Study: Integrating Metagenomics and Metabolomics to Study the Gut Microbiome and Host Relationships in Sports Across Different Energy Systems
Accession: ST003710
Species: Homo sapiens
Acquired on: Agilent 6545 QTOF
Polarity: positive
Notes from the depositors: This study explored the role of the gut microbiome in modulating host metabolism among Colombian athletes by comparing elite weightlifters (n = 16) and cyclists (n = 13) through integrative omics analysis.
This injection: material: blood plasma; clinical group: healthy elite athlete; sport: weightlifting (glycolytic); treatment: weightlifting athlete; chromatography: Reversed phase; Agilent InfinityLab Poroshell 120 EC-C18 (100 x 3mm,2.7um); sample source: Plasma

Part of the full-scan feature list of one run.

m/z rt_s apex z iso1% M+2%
162.055 166 1.9e3 - - -
485.360 166 1.6e3 - - -
123.117 168 1.2e3 - - -
244.154 170 2.5e3 - - -
97.008 170 2.5e3 - - -
302.196 170 1.7e3 - - -
121.072 172 1.4e3 - - -
97.953 173 1.3e3 - - -
134.060 174 2.4e3 - - -
119.089 174 1.3e3 - - -
132.045 175 1.7e3 - - -
133.052 175 1.3e3 - - -
146.060 177 4.4e3 1 15 -
118.065 177 2.7e3 - - -
144.081 177 2.0e3 - - -
128.951 177 1.3e3 - - -
118.098 178 1.4e3 - - -
295.129 181 1.6e3 - - -
197.129 182 8.8e3 - - -
169.134 182 2.5e3 - - -
120.081 182 1.9e3 - - -
67.999 183 1.5e3 - - -
246.170 187 8.6e3 - - -
113.964 187 2.9e3 - - -
128.951 187 1.8e3 - - -
187.096 187 1.7e3 - - -
100.956 188 1.3e3 - - -
58.998 188 1.2e3 - - -
110.071 190 3.1e3 - - -
123.043 190 1.7e3 - - -
88.952 191 1.3e3 - - -
105.044 193 4.8e3 - - -
95.049 193 3.3e3 - - -
202.108 194 3.4e3 - - -
293.192 194 1.5e3 - - -
73.938 194 1.4e3 - - -
302.196 196 1.7e3 - - -
102.091 198 3.5e3 - - -
123.117 198 2.0e3 - - -
316.212 198 1.4e3 - - -
265.119 200 3.5e3 - - -
303.075 200 3.1e3 - - -
136.076 200 2.3e3 - - -
147.077 200 1.2e3 - - -
327.201 203 1.5e3 - - -
73.938 205 1.5e3 - - -
135.044 207 4.9e3 - - -
85.945 207 2.1e3 - - -
152.070 207 1.8e3 - - -
381.297 207 1.4e3 - - -
106.992 210 2.9e3 - - -
174.186 210 1.7e3 - - -
340.260 212 1.8e3 - - -
599.390 217 1.9e3 1 30 -
118.065 218 2.4e3 - - -
93.070 218 1.8e3 - - -
371.227 220 3.0e3 1 15 -
388.255 220 1.4e3 - - -
280.155 221 5.6e3 - - -
685.390 221 1.4e3 - - -
164.071 226 2.1e3 - - -
98.984 227 1.7e3 - - -
77.039 227 1.4e3 - - -
599.390 229 3.7e3 1 27 -
346.009 229 2.9e3 - - -
118.098 229 1.7e3 - - -
102.092 229 1.6e3 - - -
179.987 229 1.4e3 - - -
97.953 230 1.3e3 - - -
116.973 233 1.3e3 - - -
432.281 235 4.5e3 1 17 -
173.107 235 1.8e3 - - -
415.254 236 3.6e3 - - -
212.118 236 1.7e3 - - -
211.145 242 4.8e3 - - -
130.065 245 2.8e3 1 15 -
99.959 245 1.5e3 - - -
222.113 246 1.7e3 - - -
459.280 248 2.8e3 - - -
120.081 250 1.5e3 - - -
202.108 251 1.6e3 - - -
699.406 252 5.0e3 1 44 16
453.344 254 7.3e3 1 47 -
265.981 256 1.8e3 - - -
503.307 259 2.5e3 - - -
67.998 265 1.4e3 - - -
120.081 268 2.5e3 - - -
201.112 268 1.2e3 - - -
453.344 270 7.7e3 1 44 -
146.060 272 4.0e3 - - -
148.076 272 2.8e3 - - -
147.068 272 1.7e3 - - -
179.142 272 1.3e3 - - -
460.276 273 1.9e3 - - -
72.946 276 2.4e3 - - -
130.065 277 3.8e3 - - -
591.360 279 1.6e3 - - -
87.925 279 1.3e3 - - -
608.386 280 8.9e3 1 32 -
566.427 281 6.8e3 1 30 -
188.071 281 1.4e3 - - -
304.212 283 9.0e3 - - -
239.091 283 5.7e3 - - -
193.086 283 5.3e3 - - -
98.951 283 1.3e3 - - -
179.070 284 4.4e3 - - -
622.366 284 1.5e3 - - -
504.301 286 2.6e3 - - -
102.013 286 1.8e3 - - -
430.244 287 1.2e3 - - -
151.024 288 2.6e3 - - -
652.412 289 4.5e3 1 40 -
149.045 289 3.6e3 - - -
97.953 289 1.3e3 - - -
302.197 290 1.3e3 - - -
77.941 291 1.7e3 - - -
97.008 293 2.4e3 - - -
106.992 295 2.4e3 - - -
100.956 295 1.3e3 - - -
548.329 297 4.0e3 - - -
679.511 301 4.2e3 1 32 -
112.100 302 1.9e3 - - -
67.998 304 1.4e3 - - -
592.354 307 4.6e3 1 21 -
119.089 309 1.5e3 - - -
396.802 315 1.6e3 - - -
636.380 316 5.6e3 - - -
98.994 317 2.5e3 - - -
103.055 317 2.2e3 - - -
176.071 317 1.3e3 - - -
488.270 321 2.6e3 - - -
601.265 323 4.8e3 1 41 -
680.407 324 2.4e3 - - -
77.039 324 1.5e3 - - -
67.998 325 1.3e3 - - -
346.009 326 1.4e3 - - -
227.128 328 1.8e3 - - -
300.147 332 6.1e3 - - -
532.296 332 4.2e3 - - -
299.140 332 3.9e3 - - -
285.124 332 3.5e3 - - -
568.245 332 2.9e3 - - -
279.142 332 2.5e3 - - -
583.255 332 2.3e3 - - -
293.140 332 2.3e3 - - -
77.039 338 1.4e3 - - -
576.322 341 5.5e3 - - -
363.217 345 1.8e3 - - -
165.055 345 1.6e3 - - -
119.089 348 1.5e3 - - -
620.349 350 6.3e3 1 29 -
286.202 353 5.2e3 - - -
331.204 356 2.1e3 - - -
664.375 357 5.7e3 - - -
347.222 357 3.1e3 - - -
310.202 357 2.4e3 - - -
464.192 359 2.1e3 - - -
221.190 360 1.3e3 - - -
300.217 361 7.6e3 1 22 -
72.946 362 2.4e3 - - -
222.112 362 1.7e3 - - -
299.138 362 1.2e3 - - -
708.401 364 2.0e3 - - -
595.349 368 2.4e3 - - -
130.065 372 8.6e3 - - -
599.288 375 1.8e3 - - -
310.202 377 8.2e3 - - -
89.940 377 2.4e3 - - -
121.065 378 4.1e3 - - -
327.195 378 3.2e3 - - -
229.144 380 7.5e3 - - -
144.102 380 1.8e3 - - -
255.211 381 4.5e3 1 21 -
361.201 382 5.5e3 - - -
310.201 384 2.1e3 - - -
102.947 384 1.4e3 - - -
102.092 385 1.4e3 - - -
121.072 385 1.3e3 - - -
332.244 387 6.5e3 - - -
151.075 391 4.6e3 - - -
165.091 391 2.2e3 - - -
194.118 392 4.5e3 - - -
109.101 393 1.4e3 - - -
312.218 394 2.3e3 - - -
346.009 394 1.6e3 - - -
197.081 396 3.0e3 - - -
76.943 397 1.2e3 - - -
93.984 399 1.9e3 - - -
221.190 400 3.0e3 - - -
312.217 403 2.2e3 - - -
302.233 408 3.6e3 - - -
299.110 410 3.4e3 - - -
157.050 410 2.9e3 - - -
106.943 412 1.7e3 - - -
67.999 413 1.5e3 - - -
270.280 414 2.3e3 - - -
102.091 414 1.6e3 - - -
77.039 415 1.7e3 - - -
87.924 419 1.3e3 - - -
253.195 420 6.5e3 - - -
